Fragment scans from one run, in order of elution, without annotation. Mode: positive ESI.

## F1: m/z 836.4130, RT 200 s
ABUNDANT: m/z 421.2059
LESS ABUNDANT: m/z 416.2091 422.2064 584.3004 655.3430 836.4224
LOW ABUNDANCE: m/z 129.1058 141.1043 169.0986 213.1211 228.1345 229.1534 240.1366 257.1192 284.1589 302.1685 354.1777 399.1915 423.2130 496.2355 513.2584 535.2499 567.2773 627.3424 637.3301 638.3090 656.3461 834.3636

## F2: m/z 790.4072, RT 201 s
ABUNDANT: m/z 300.1890 421.2071
LESS ABUNDANT: m/z 120.0857 129.1037 169.0973 197.1294 212.1024 226.1180 228.1343 229.1515 240.1325 244.1266 253.1194 258.1470 276.1348 311.1740 370.2121 387.2224 396.2243 422.2123 479.2449 491.2245 521.2657 609.3280 610.3397 790.4086
LOW ABUNDANCE: m/z 404.1939 538.2900

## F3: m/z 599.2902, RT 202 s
ABUNDANT: m/z 229.1542
LESS ABUNDANT: m/z 129.1055 230.1589
LOW ABUNDANCE: m/z 84.0862 101.0748 110.0738 120.0839 136.0786 159.0918 175.0724 180.1049 183.1523 185.1643 187.1085 201.1234 203.0664 211.1463 213.1580 240.1377 242.0802 242.1532 244.1322 245.1122 260.0868 279.1695 357.2140 375.1175 421.2209

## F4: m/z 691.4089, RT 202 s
ABUNDANT: m/z 691.4102
LESS ABUNDANT: m/z 129.1055 300.1899 316.1844 689.3652
LOW ABUNDANCE: m/z 136.0808 187.1067 201.1245 213.1593 228.1351 229.1118 229.1520 240.1342 247.1390 279.1665 301.1925 317.1908 329.1808 375.2013 444.2408 448.2299 469.3076 477.2078 500.2690 600.3298 656.3761 657.3793 688.3824

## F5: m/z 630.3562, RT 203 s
ABUNDANT: m/z 630.3563
LESS ABUNDANT: m/z 197.1291 328.2225 376.1858
LOW ABUNDANCE: m/z 110.0753 129.1053 147.0791 169.1363 171.1144 187.1093 198.1326 201.1252 213.1233 219.1487 229.1526 231.1674 233.1653 235.1169 247.1437 272.1644 279.1646 329.2235 466.7487 467.2519 550.8158 551.3085 564.8080 565.3116

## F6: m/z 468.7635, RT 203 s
ABUNDANT: m/z 86.1012 110.0749 129.1057 132.1045 187.1084 377.1572 394.1820
LESS ABUNDANT: m/z 120.0845 136.0776 143.1218 156.0800 157.1357 159.0930 171.1156 185.1666 186.0901 201.1228 203.1404 223.1554 229.1525 251.1474 376.1747 395.1792 462.2437
LOW ABUNDANCE: m/z 173.1297 215.1405 299.1640 349.1586

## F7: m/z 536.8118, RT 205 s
ABUNDANT: m/z 129.1047 185.1651 213.1592
LESS ABUNDANT: m/z 86.1024 110.0742 136.0784 157.1347 159.0940 173.1302 186.1266 201.1219 227.1145 454.2391 534.3317
LOW ABUNDANCE: m/z 84.0841 120.0845 185.0938 185.1295 186.1689 187.0839 200.1387 207.1123 215.1403 226.1191 235.1092 244.1293 341.1481 438.7249

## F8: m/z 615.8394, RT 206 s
ABUNDANT: m/z 186.1245
LESS ABUNDANT: m/z 156.0791 214.1188
LOW ABUNDANCE: m/z 86.1025 110.0754 120.0851 127.0895 129.1054 141.1053 159.0794 169.0990 171.1156 183.1508 185.1650 187.0753 187.1280 211.1451 215.1296 229.1561 230.1564 273.1214 300.1599 327.2025 328.2247 342.2334 358.2025 366.2118 386.2030

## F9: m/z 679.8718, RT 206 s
ABUNDANT: m/z 217.1179
LESS ABUNDANT: m/z 129.1067 218.1226 244.1273 262.1186 399.2604 495.2870 594.3582
LOW ABUNDANCE: m/z 110.0739 120.0845 136.0769 147.0783 164.0760 171.1143 185.1289 185.1669 201.1269 211.1432 213.1585 215.1391 285.1556 318.1497 361.1843 467.2939 513.3074 677.3726 678.3594 679.8705

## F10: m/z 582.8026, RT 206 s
ABUNDANT: m/z 185.1662
LESS ABUNDANT: m/z 86.1015 120.0844 129.1047 186.1676 187.1102 187.1450 213.1596
LOW ABUNDANCE: m/z 84.0868 110.0738 136.0783 141.1041 143.1205 147.1154 169.0992 173.1297 188.1483 201.1232 215.1394 284.1232 296.1343 314.2076 433.1889 462.2517 469.2591 469.7588 533.2897 539.2628

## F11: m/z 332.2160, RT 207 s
ABUNDANT: m/z 159.1136
LESS ABUNDANT: m/z 86.1014 94.0710 114.0948 129.1056 132.0825 141.1064 146.1215 170.0649
LOW ABUNDANCE: m/z 84.0890 91.0569 103.0592 107.0521 110.0733 112.0831 115.0610 115.0934 116.0627 120.0851 124.0880 130.0665 140.0830 142.0663 153.1057 157.1032 160.0788 160.1183 188.0961

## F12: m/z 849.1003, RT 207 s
ABUNDANT: m/z 478.2306 847.4310
LESS ABUNDANT: m/z 185.1707 515.2067 807.9980 845.4390 846.4399 849.1061
LOW ABUNDANCE: m/z 86.1014 146.1202 187.1024 215.1321 229.1524 233.1650 261.1666 373.2403 479.2265 479.2568 488.2621 504.3027 514.3700 516.1985 521.2734 591.3057 701.3571 808.9890 831.4081 846.9692

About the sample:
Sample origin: Mus musculus
Instrument: maXis 4G
Preparation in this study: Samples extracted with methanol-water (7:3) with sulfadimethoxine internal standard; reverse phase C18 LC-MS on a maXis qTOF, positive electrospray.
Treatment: taurocholic acid gavage
Material: stomach
Extract: methanol-water (7:3)
Study: Bile acids gavage experiment
Keywords: bile acids, mice
